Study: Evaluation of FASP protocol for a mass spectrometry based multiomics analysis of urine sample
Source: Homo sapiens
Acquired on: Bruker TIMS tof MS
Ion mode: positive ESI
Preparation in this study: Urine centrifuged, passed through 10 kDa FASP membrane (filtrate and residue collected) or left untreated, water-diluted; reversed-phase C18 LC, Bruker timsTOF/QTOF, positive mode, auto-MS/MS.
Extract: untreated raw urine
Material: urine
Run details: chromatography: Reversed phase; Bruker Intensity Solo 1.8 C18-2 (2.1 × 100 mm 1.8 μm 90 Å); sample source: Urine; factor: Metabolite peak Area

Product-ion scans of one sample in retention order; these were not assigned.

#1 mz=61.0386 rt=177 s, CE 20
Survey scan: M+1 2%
(56.849,100%)

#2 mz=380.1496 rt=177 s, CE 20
(53.038,11%)
(91.054,24%)
(95.047,15%)
(111.055,13%)
(119.046,33%)
(123.043,62%)
(125.997,15%)
(126.053,11%)
(136.073,100%)
(147.068,11%)
(155.024,10%)
(156.062,42%)
(165.054,39%)
(168.062,13%)
(171.084,50%)
(171.119,12%)
(182.079,46%)
(184.060,14%)
(199.080,40%)
(200.085,11%)
(203.049,10%)
(227.124,15%)

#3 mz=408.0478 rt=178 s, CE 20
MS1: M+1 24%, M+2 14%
(47.071,18%)
(62.969,18%)
(94.042,18%)
(119.092,18%)
(130.007,18%)
(140.015,82%)
(145.187,18%)
(157.950,82%)
(161.050,18%)
(170.027,66%)
(178.000,64%)
(179.013,42%)
(207.823,18%)
(225.034,68%)
(227.988,76%)
(229.897,22%)
(246.182,18%)
(257.951,100%)
(318.064,56%)
(330.825,46%)
(337.022,84%)
(364.140,66%)

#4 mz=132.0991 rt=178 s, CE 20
(48.185,10%)
(53.038,58%)
(54.702,10%)
(55.156,10%)
(61.383,10%)
(71.246,10%)
(85.514,10%)
(85.834,10%)
(86.096,100%)
(91.196,10%)
(91.447,10%)
(92.511,10%)
(95.326,10%)
(95.769,10%)
(102.538,10%)
(118.267,10%)
(129.555,10%)

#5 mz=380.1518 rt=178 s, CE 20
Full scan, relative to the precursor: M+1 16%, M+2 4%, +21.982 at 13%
(43.053,11%)
(108.044,14%)
(117.017,12%)
(119.048,25%)
(123.041,28%)
(124.046,17%)
(131.991,10%)
(136.074,87%)
(136.088,14%)
(156.063,39%)
(156.076,10%)
(165.053,88%)
(171.084,64%)
(182.046,11%)
(182.079,100%)
(183.084,21%)
(186.074,11%)
(199.079,43%)
(208.091,10%)
(212.066,14%)
(258.988,10%)
(276.988,13%)

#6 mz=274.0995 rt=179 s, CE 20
(41.038,30%)
(41.994,27%)
(61.039,39%)
(63.673,26%)
(68.048,45%)
(70.028,43%)
(81.906,9%)
(84.413,9%)
(92.548,9%)
(95.058,18%)
(100.953,38%)
(121.029,33%)
(124.074,53%)
(125.069,48%)
(150.978,9%)
(230.110,54%)
(241.099,9%)
(247.209,9%)
(274.100,100%)

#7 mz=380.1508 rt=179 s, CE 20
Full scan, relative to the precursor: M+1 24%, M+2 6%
(73.945,9%)
(91.054,12%)
(119.018,8%)
(119.048,36%)
(123.042,25%)
(136.074,100%)
(137.077,7%)
(144.036,7%)
(146.025,11%)
(147.042,38%)
(148.059,7%)
(156.063,38%)
(160.848,15%)
(163.047,14%)
(165.053,35%)
(166.059,10%)
(171.085,84%)
(172.088,17%)
(182.079,60%)
(183.086,11%)
(199.080,30%)
(212.033,12%)

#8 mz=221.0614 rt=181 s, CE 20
(45.033,16%)
(46.064,13%)
(47.011,5%)
(51.022,29%)
(57.045,30%)
(67.028,19%)
(69.034,16%)
(70.064,87%)
(71.047,30%)
(71.059,100%)
(71.079,12%)
(88.075,26%)
(119.034,13%)
(121.047,11%)
(132.065,24%)
(136.956,21%)
(148.059,49%)
(202.117,12%)

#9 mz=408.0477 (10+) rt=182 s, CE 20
(57.032,45%)
(69.032,91%)
(70.066,69%)
(106.991,79%)
(116.069,50%)
(117.915,74%)
(126.999,57%)
(134.006,62%)
(138.061,76%)
(150.076,84%)
(154.008,88%)
(167.028,88%)
(170.091,67%)
(183.010,60%)
(192.065,83%)
(197.035,45%)
(202.960,60%)
(209.055,52%)
(213.086,100%)
(245.982,67%)
(254.107,71%)
(268.115,69%)

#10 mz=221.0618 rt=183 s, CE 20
(43.055,95%)
(45.033,49%)
(53.037,57%)
(57.044,96%)
(70.064,86%)
(71.049,55%)
(71.061,58%)
(71.764,18%)
(101.597,10%)
(133.045,61%)
(135.062,54%)
(148.061,100%)
(174.122,39%)
(175.083,40%)

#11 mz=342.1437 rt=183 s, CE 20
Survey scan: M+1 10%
(44.053,24%)
(58.993,38%)
(73.084,10%)
(74.084,10%)
(84.042,43%)
(84.052,14%)
(96.078,36%)
(132.079,36%)
(133.998,14%)
(134.094,41%)
(148.074,60%)
(153.065,33%)
(166.084,40%)
(168.099,74%)
(169.033,100%)
(171.114,34%)
(204.027,68%)
(211.142,97%)
(221.123,31%)
(273.064,14%)
(281.066,15%)
(325.101,38%)

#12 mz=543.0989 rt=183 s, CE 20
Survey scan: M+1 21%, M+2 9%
(108.044,48%)
(130.047,88%)
(134.970,30%)
(136.039,48%)
(145.060,35%)
(164.030,41%)
(195.021,60%)
(199.072,67%)
(200.941,63%)
(223.023,61%)
(228.050,55%)
(233.055,39%)
(245.058,64%)
(276.034,58%)
(279.056,49%)
(290.031,43%)
(298.044,100%)
(394.021,43%)
(422.056,46%)
(434.044,43%)
(468.068,51%)
(471.069,39%)

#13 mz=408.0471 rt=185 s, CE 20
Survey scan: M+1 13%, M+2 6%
(40.904,16%)
(41.033,16%)
(43.020,66%)
(48.918,16%)
(48.948,54%)
(57.032,98%)
(110.998,62%)
(114.064,43%)
(138.050,80%)
(139.963,48%)
(156.181,29%)
(171.083,89%)
(182.080,70%)
(194.032,50%)
(231.169,18%)
(243.041,45%)
(259.089,95%)
(282.099,100%)
(324.150,89%)
(325.135,77%)
(343.080,79%)
(363.125,39%)

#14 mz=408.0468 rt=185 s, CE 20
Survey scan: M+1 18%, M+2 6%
(50.989,16%)
(55.934,91%)
(58.889,16%)
(84.044,55%)
(114.965,51%)
(126.052,18%)
(127.037,58%)
(136.036,24%)
(156.987,85%)
(177.994,40%)
(189.042,96%)
(212.020,36%)
(217.090,75%)
(225.962,71%)
(226.971,60%)
(231.015,18%)
(242.962,100%)
(243.038,91%)
(276.011,55%)
(313.984,62%)
(363.123,47%)
(389.150,24%)

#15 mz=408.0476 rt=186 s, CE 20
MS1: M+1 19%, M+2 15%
(66.035,17%)
(113.051,17%)
(116.025,57%)
(125.033,74%)
(125.981,17%)
(150.056,61%)
(174.027,78%)
(177.997,61%)
(194.010,74%)
(199.098,93%)
(209.051,100%)
(214.013,54%)
(234.959,61%)
(243.040,80%)
(273.006,35%)
(279.014,65%)
(285.697,26%)
(286.243,48%)
(304.975,39%)
(306.107,61%)
(320.070,67%)
(331.960,85%)

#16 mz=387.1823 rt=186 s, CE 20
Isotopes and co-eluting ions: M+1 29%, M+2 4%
(44.053,34%)
(56.964,18%)
(78.984,18%)
(84.043,20%)
(84.080,23%)
(136.073,100%)
(147.074,26%)
(165.053,22%)
(167.116,23%)
(169.037,22%)
(182.077,27%)
(183.080,25%)
(188.054,20%)
(195.071,23%)
(197.002,20%)
(210.109,33%)
(258.125,22%)
(278.151,18%)
(283.254,33%)
(306.143,23%)
(324.151,39%)
(387.185,89%)

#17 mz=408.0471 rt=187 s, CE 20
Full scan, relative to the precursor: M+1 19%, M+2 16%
(54.904,14%)
(55.932,88%)
(70.027,89%)
(73.903,14%)
(95.989,14%)
(140.017,41%)
(155.198,14%)
(163.939,14%)
(168.064,75%)
(178.049,47%)
(184.952,61%)
(198.923,100%)
(204.085,73%)
(204.897,14%)
(209.053,47%)
(211.019,55%)
(224.969,45%)
(237.036,72%)
(252.129,39%)
(252.996,41%)
(284.912,41%)
(324.152,59%)

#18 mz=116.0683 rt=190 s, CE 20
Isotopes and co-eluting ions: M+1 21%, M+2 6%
(40.242,30%)
(40.577,30%)
(55.920,30%)
(68.842,30%)
(69.320,30%)
(70.066,100%)
(76.031,30%)
(76.157,30%)
(77.283,30%)
(88.442,30%)
(104.322,30%)

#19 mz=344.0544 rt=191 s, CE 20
(45.033,50%)
(70.044,31%)
(72.996,33%)
(110.033,57%)
(126.052,48%)
(151.071,40%)
(153.038,33%)
(159.026,35%)
(169.032,77%)
(169.058,100%)
(170.077,46%)
(171.025,36%)
(176.035,39%)
(179.028,41%)
(179.079,33%)
(191.059,52%)
(215.012,43%)
(224.000,38%)
(253.033,33%)
(281.068,28%)
(298.123,25%)
(327.115,49%)

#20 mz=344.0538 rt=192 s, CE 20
(45.033,61%)
(73.028,70%)
(84.046,37%)
(91.052,69%)
(116.072,55%)
(123.042,55%)
(124.035,51%)
(137.573,21%)
(139.050,48%)
(145.982,49%)
(150.088,87%)
(151.075,56%)
(152.030,81%)
(153.038,29%)
(168.044,64%)
(170.038,57%)
(171.022,100%)
(209.061,30%)
(215.013,68%)
(257.009,32%)
(326.120,57%)
(344.051,38%)

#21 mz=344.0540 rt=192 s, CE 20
(42.690,11%)
(47.545,10%)
(56.264,11%)
(57.033,44%)
(110.033,35%)
(119.048,100%)
(125.036,33%)
(136.077,58%)
(148.113,33%)
(152.005,51%)
(152.030,51%)
(167.053,25%)
(168.050,44%)
(169.033,38%)
(169.058,33%)
(170.036,81%)
(197.012,36%)
(224.966,35%)
(263.956,45%)
(283.254,48%)
(326.146,16%)
(344.053,37%)

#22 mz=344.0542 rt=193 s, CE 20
(44.048,52%)
(55.017,34%)
(57.032,50%)
(75.024,36%)
(89.058,75%)
(108.043,47%)
(109.098,20%)
(122.059,34%)
(126.028,25%)
(133.084,45%)
(136.076,30%)
(150.087,35%)
(152.034,34%)
(167.081,23%)
(168.053,28%)
(168.100,59%)
(169.057,68%)
(170.038,25%)
(171.062,23%)
(194.019,16%)
(215.015,68%)
(344.056,100%)

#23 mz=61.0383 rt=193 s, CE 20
(40.271,19%)
(44.012,79%)
(44.981,100%)
(49.988,19%)
(56.407,19%)
(57.343,19%)

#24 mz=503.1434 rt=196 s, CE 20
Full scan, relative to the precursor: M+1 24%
(41.039,17%)
(84.044,19%)
(91.053,16%)
(123.049,16%)
(136.075,23%)
(142.021,17%)
(154.069,18%)
(165.053,68%)
(182.067,38%)
(182.079,100%)
(186.071,17%)
(194.041,27%)
(202.092,19%)
(213.055,16%)
(229.032,14%)
(258.060,14%)
(276.066,17%)
(286.053,24%)
(304.059,16%)
(306.160,14%)
(319.118,15%)
(501.229,19%)

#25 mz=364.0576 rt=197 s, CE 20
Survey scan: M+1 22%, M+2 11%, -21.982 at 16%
(60.081,48%)
(65.038,30%)
(74.989,43%)
(85.028,100%)
(98.973,43%)
(109.049,47%)
(110.057,33%)
(128.071,43%)
(142.031,50%)
(145.100,53%)
(162.053,44%)
(170.023,54%)
(185.078,45%)
(186.100,33%)
(187.085,33%)
(201.021,43%)
(226.048,53%)
(232.962,47%)
(243.044,52%)
(245.088,34%)
(256.117,57%)
(275.013,59%)

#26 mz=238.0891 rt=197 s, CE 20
(44.050,13%)
(45.033,100%)
(45.043,14%)
(46.017,11%)
(56.049,12%)
(68.048,19%)
(72.043,15%)
(78.995,17%)
(105.043,17%)
(133.049,13%)
(146.059,28%)
(148.036,13%)
(148.069,11%)
(149.044,13%)
(151.061,24%)
(158.056,15%)
(161.042,11%)
(165.061,57%)
(165.096,11%)
(168.087,34%)
(178.069,31%)
(196.081,28%)

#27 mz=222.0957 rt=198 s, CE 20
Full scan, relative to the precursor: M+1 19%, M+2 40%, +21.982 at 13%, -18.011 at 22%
(45.032,69%)
(67.023,15%)
(71.066,15%)
(98.945,15%)
(120.006,15%)
(123.097,48%)
(124.035,100%)
(150.058,48%)
(179.083,56%)
(181.080,72%)
(190.222,15%)
(193.098,62%)
(199.775,15%)

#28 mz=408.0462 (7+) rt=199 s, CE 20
(44.048,58%)
(58.848,11%)
(113.017,48%)
(126.053,46%)
(127.061,38%)
(129.967,37%)
(133.013,50%)
(136.037,46%)
(138.052,63%)
(140.016,49%)
(142.946,75%)
(144.064,100%)
(150.051,38%)
(159.077,40%)
(186.076,50%)
(201.989,57%)
(205.115,58%)
(243.043,36%)
(245.053,52%)
(253.038,39%)
(289.135,64%)
(471.549,19%)

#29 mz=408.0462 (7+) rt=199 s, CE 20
(104.999,100%)
(131.991,60%)
(144.065,96%)
(152.029,29%)
(172.702,18%)
(193.059,78%)
(207.605,56%)
(207.927,44%)
(219.126,36%)
(223.997,38%)
(243.038,67%)
(243.984,35%)
(245.075,55%)
(252.123,40%)
(257.062,56%)
(264.082,85%)
(290.999,80%)
(347.054,42%)
(404.944,18%)
(474.977,16%)
(482.218,16%)
(490.314,16%)

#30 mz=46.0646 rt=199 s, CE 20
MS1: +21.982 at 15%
(41.274,100%)

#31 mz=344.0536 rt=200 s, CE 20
(45.034,28%)
(67.053,29%)
(73.063,37%)
(85.027,51%)
(95.048,40%)
(97.099,25%)
(111.041,25%)
(141.019,33%)
(149.076,36%)
(150.015,27%)
(150.088,28%)
(152.031,42%)
(157.068,21%)
(167.052,61%)
(169.056,100%)
(170.038,57%)
(171.042,40%)
(197.001,22%)
(215.012,51%)
(235.200,36%)
(326.113,30%)
(344.054,90%)

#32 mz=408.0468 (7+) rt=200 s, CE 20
(53.038,78%)
(84.043,44%)
(138.054,47%)
(140.014,72%)
(141.015,63%)
(169.066,56%)
(182.067,75%)
(183.076,46%)
(186.074,38%)
(201.066,53%)
(204.964,51%)
(215.045,57%)
(243.035,28%)
(274.988,59%)
(276.018,79%)
(289.027,31%)
(334.135,100%)
(357.933,13%)
(390.048,13%)
(393.532,13%)
(468.246,15%)
(1082.101,28%)

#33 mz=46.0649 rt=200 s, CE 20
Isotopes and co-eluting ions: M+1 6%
(42.898,100%)

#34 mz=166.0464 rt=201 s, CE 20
(42.042,93%)
(43.029,100%)
(62.963,17%)
(105.866,17%)
(110.033,65%)
(115.980,17%)
(120.053,91%)
(120.125,19%)
(149.044,83%)

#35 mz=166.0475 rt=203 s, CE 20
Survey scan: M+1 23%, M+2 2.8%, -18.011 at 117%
(43.982,20%)
(57.964,20%)
(81.970,20%)
(100.874,20%)
(124.048,100%)
(138.028,20%)

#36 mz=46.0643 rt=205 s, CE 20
(44.159,100%)

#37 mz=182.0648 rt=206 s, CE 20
(40.018,59%)
(42.034,97%)
(44.052,60%)
(52.031,58%)
(53.038,97%)
(53.699,21%)
(66.041,60%)
(107.022,53%)
(111.052,55%)
(111.064,54%)
(123.041,73%)
(126.075,100%)
(127.006,44%)
(135.056,81%)
(142.064,76%)
(154.081,38%)
(182.064,56%)

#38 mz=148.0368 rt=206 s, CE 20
(41.590,24%)
(43.106,24%)
(46.564,24%)
(52.018,100%)
(52.415,24%)
(67.028,76%)
(74.857,24%)
(79.052,24%)
(79.852,24%)
(92.876,24%)
(98.155,27%)
(137.451,24%)
(137.716,24%)
(138.777,24%)

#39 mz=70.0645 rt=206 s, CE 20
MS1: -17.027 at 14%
(41.323,14%)
(43.029,71%)
(44.048,83%)
(49.881,14%)
(52.105,14%)
(53.038,62%)
(56.036,57%)
(58.915,14%)
(66.561,14%)
(68.447,14%)
(70.063,100%)

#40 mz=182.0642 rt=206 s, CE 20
(42.033,90%)
(43.034,60%)
(45.036,31%)
(51.022,63%)
(54.034,37%)
(56.049,100%)
(57.045,41%)
(58.030,56%)
(67.026,70%)
(68.023,51%)
(77.038,59%)
(83.047,60%)
(86.034,38%)
(86.060,44%)
(97.048,54%)
(119.045,47%)
(135.054,52%)
(154.076,59%)

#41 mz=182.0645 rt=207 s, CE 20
(42.034,21%)
(42.950,6%)
(43.029,47%)
(51.411,6%)
(52.398,6%)
(52.606,6%)
(54.033,18%)
(55.027,17%)
(57.045,47%)
(80.708,6%)
(106.994,6%)
(108.469,6%)
(124.049,31%)
(154.070,100%)
(154.410,6%)
(157.357,6%)
(168.970,20%)

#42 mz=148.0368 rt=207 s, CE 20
(43.189,16%)
(45.929,16%)
(45.940,16%)
(51.021,85%)
(54.009,80%)
(55.915,16%)
(55.932,67%)
(57.043,65%)
(58.848,16%)
(65.254,16%)
(68.049,80%)
(75.151,16%)
(78.033,100%)
(88.479,16%)
(91.058,64%)
(100.842,16%)
(127.290,16%)
(148.036,87%)

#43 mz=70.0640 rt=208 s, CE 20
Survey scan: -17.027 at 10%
(40.225,12%)
(40.944,12%)
(47.184,12%)
(51.144,12%)
(64.616,12%)
(68.049,77%)
(70.063,100%)

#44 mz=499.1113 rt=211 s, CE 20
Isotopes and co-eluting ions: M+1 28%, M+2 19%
(108.042,64%)
(116.069,53%)
(122.025,56%)
(129.066,37%)
(130.048,52%)
(180.052,49%)
(184.057,47%)
(188.019,31%)
(200.077,44%)
(201.090,41%)
(219.092,32%)
(224.085,60%)
(270.048,28%)
(271.086,100%)
(280.036,63%)
(306.081,44%)
(346.122,16%)
(364.061,22%)
(424.074,60%)
(442.080,57%)
(484.288,23%)
(499.108,49%)

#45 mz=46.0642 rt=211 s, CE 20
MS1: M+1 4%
(40.367,100%)

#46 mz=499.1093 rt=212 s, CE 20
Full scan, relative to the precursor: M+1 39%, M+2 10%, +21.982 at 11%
(112.050,46%)
(131.042,34%)
(178.012,30%)
(180.011,32%)
(180.050,32%)
(182.074,41%)
(184.055,44%)
(188.032,40%)
(219.095,36%)
(223.018,45%)
(271.087,43%)
(288.973,39%)
(301.044,37%)
(303.997,32%)
(323.008,35%)
(327.079,34%)
(378.094,31%)
(380.107,47%)
(406.068,55%)
(406.109,32%)
(425.082,35%)
(499.110,100%)

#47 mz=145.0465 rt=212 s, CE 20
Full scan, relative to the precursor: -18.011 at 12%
(76.037,100%)
(81.107,100%)
(94.922,100%)
(139.931,100%)
(142.880,100%)

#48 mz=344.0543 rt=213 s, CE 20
(41.038,17%)
(44.013,13%)
(45.036,14%)
(56.048,22%)
(70.027,16%)
(85.026,16%)
(121.038,18%)
(124.049,20%)
(138.063,16%)
(145.045,14%)
(149.038,20%)
(150.090,100%)
(152.032,32%)
(167.052,23%)
(168.100,45%)
(169.005,17%)
(169.058,21%)
(170.009,14%)
(170.040,38%)
(215.012,17%)
(326.041,22%)
(344.053,49%)

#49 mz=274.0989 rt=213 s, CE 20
(43.016,13%)
(44.049,8%)
(45.032,25%)
(46.027,19%)
(54.034,10%)
(57.033,14%)
(58.993,8%)
(68.050,15%)
(70.026,8%)
(70.063,19%)
(73.027,21%)
(84.044,18%)
(125.069,53%)
(130.048,8%)
(134.043,20%)
(143.082,17%)
(167.034,8%)
(183.073,8%)
(213.127,9%)
(214.078,11%)
(257.111,12%)
(274.100,100%)

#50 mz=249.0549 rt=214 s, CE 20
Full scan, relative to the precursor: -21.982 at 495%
(57.987,55%)
(58.994,41%)
(69.038,53%)
(73.922,10%)
(88.038,60%)
(107.090,49%)
(128.032,100%)
(135.060,43%)
(138.999,60%)
(140.013,38%)
(158.026,74%)
(162.021,94%)
(172.203,10%)
(207.055,42%)
(229.812,10%)

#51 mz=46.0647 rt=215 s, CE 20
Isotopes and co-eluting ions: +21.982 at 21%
(46.403,100%)

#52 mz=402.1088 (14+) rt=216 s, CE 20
(44.013,14%)
(61.009,9%)
(61.039,100%)
(110.071,7%)
(120.052,11%)
(132.993,6%)
(148.037,57%)
(149.036,6%)
(156.075,6%)
(164.082,9%)
(164.959,7%)
(207.087,6%)
(225.094,7%)
(226.097,8%)
(236.070,6%)
(237.113,6%)
(240.106,7%)
(269.046,8%)
(324.067,15%)
(325.069,6%)
(327.085,8%)
(359.144,10%)

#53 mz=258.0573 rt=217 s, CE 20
(41.026,25%)
(42.033,49%)
(43.017,17%)
(45.032,23%)
(55.016,14%)
(55.054,16%)
(56.052,10%)
(57.031,16%)
(67.018,21%)
(69.044,17%)
(70.027,12%)
(73.029,25%)
(84.042,12%)
(100.075,16%)
(112.049,100%)
(113.049,14%)
(148.080,13%)
(167.078,12%)
(171.085,13%)
(181.049,17%)
(211.084,11%)
(218.009,15%)

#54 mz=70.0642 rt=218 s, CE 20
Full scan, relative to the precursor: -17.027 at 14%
(57.734,17%)
(59.629,17%)
(60.666,17%)
(65.811,17%)
(66.461,17%)
(70.063,100%)

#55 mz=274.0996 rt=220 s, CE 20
(43.018,17%)
(44.021,11%)
(45.033,21%)
(46.029,16%)
(57.069,8%)
(68.048,10%)
(70.029,8%)
(70.064,34%)
(84.044,9%)
(108.042,23%)
(125.069,12%)
(126.051,7%)
(131.959,14%)
(158.092,7%)
(159.073,23%)
(189.023,9%)
(192.589,12%)
(203.001,7%)
(215.139,8%)
(228.096,15%)
(230.082,8%)
(274.101,100%)

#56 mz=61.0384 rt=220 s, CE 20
(41.610,100%)
(57.878,100%)

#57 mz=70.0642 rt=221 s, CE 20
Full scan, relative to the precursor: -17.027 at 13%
(51.493,100%)

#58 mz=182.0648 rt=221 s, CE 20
(41.039,24%)
(42.033,100%)
(43.029,30%)
(43.167,6%)
(44.013,68%)
(45.980,5%)
(53.038,20%)
(55.028,19%)
(55.130,5%)
(56.049,21%)
(57.045,21%)
(60.055,25%)
(69.043,26%)
(71.024,6%)
(86.034,8%)
(137.999,24%)
(138.052,25%)

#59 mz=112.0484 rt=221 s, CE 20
(52.016,100%)
(61.422,15%)
(67.028,84%)
(69.348,15%)
(77.865,15%)
(95.023,89%)
(95.818,15%)
(108.806,15%)
(109.717,15%)

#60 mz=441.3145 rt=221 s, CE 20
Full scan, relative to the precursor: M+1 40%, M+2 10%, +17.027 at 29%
(45.036,30%)
(47.911,10%)
(55.059,56%)
(66.959,10%)
(115.964,10%)
(121.064,60%)
(124.129,12%)
(136.996,10%)
(152.054,30%)
(163.975,58%)
(166.045,53%)
(173.093,10%)
(180.977,100%)
(188.065,41%)
(244.955,10%)
(250.982,19%)
(269.702,10%)
(292.230,32%)
(299.146,40%)
(318.055,45%)
(325.066,39%)
(334.017,10%)

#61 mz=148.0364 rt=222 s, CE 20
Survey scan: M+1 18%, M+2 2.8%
(41.981,19%)
(46.908,19%)
(52.017,100%)
(112.047,19%)
(113.868,19%)

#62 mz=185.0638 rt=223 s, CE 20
(41.582,5%)
(45.044,100%)
(49.801,5%)
(54.108,5%)
(58.655,5%)
(60.871,5%)
(72.055,33%)
(86.169,5%)
(86.751,5%)
(122.775,5%)
(129.075,27%)
(131.570,5%)
(157.070,47%)
(159.975,5%)
(162.297,5%)
(163.424,5%)
(167.053,23%)
(170.428,5%)
(170.514,5%)

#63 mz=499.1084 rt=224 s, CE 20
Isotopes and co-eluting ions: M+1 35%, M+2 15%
(83.061,37%)
(129.065,25%)
(130.046,61%)
(131.044,56%)
(151.984,26%)
(153.083,69%)
(184.060,69%)
(199.067,31%)
(202.067,48%)
(219.096,25%)
(220.114,44%)
(271.089,92%)
(272.092,33%)
(276.056,43%)
(289.031,26%)
(298.049,28%)
(303.064,26%)
(354.063,37%)
(378.091,27%)
(427.088,25%)
(485.340,27%)
(499.109,100%)
